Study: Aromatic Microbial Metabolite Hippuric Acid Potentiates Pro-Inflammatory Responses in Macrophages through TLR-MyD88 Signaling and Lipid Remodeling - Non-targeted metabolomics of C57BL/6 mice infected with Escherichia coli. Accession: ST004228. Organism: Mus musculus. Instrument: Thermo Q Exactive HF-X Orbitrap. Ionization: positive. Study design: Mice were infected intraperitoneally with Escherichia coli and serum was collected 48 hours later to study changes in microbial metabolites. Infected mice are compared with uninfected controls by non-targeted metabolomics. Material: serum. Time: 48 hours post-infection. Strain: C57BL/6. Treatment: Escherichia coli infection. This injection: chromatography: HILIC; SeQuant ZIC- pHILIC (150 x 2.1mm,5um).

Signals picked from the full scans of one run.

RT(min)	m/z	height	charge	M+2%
4.98	261.131	2.4e5	-	-
5.00	122.069	2.7e6	-	-
5.00	149.118	5.1e5	-	-
5.00	194.118	4.4e5	-	-
5.00	248.065	3.1e5	-	-
5.02	166.087	5.0e6	-	-
5.02	226.083	3.8e6	1	-
5.02	62.037	3.8e6	-	-
5.02	112.051	1.7e6	-	-
5.02	339.142	6.6e5	-	-
5.02	451.158	3.3e5	-	-
5.04	129.105	3.1e5	-	-
5.04	220.070	2.5e5	-	-
5.06	104.071	4.2e6	-	-
5.08	300.202	5.6e5	-	-
5.10	114.092	4.1e6	-	-
5.10	76.076	3.6e6	-	-
5.10	129.105	9.6e5	-	-
5.13	62.043	3.8e6	-	-
5.13	173.079	6.9e5	-	-
5.15	151.097	5.9e6	-	-
5.15	61.036	1.0e6	-	-
5.15	175.110	3.6e5	-	-
5.17	62.043	3.5e6	-	-
5.17	61.045	6.9e5	-	-
5.17	137.046	3.3e5	-	-
5.19	61.044	8.9e5	-	-
5.19	212.102	2.6e5	-	-
5.23	88.076	3.7e6	-	-
5.25	135.102	5.7e6	-	-
5.25	192.106	3.0e5	-	-
5.27	176.116	2.9e5	-	-
5.27	318.191	2.4e5	-	-
5.28	104.107	2.8e6	-	-
5.28	196.127	7.2e5	-	-
5.28	212.103	2.6e5	-	-
5.30	221.093	5.2e5	-	-
5.32	114.092	5.1e6	-	-
5.32	131.045	5.5e5	-	-
5.32	199.085	5.1e5	-	-
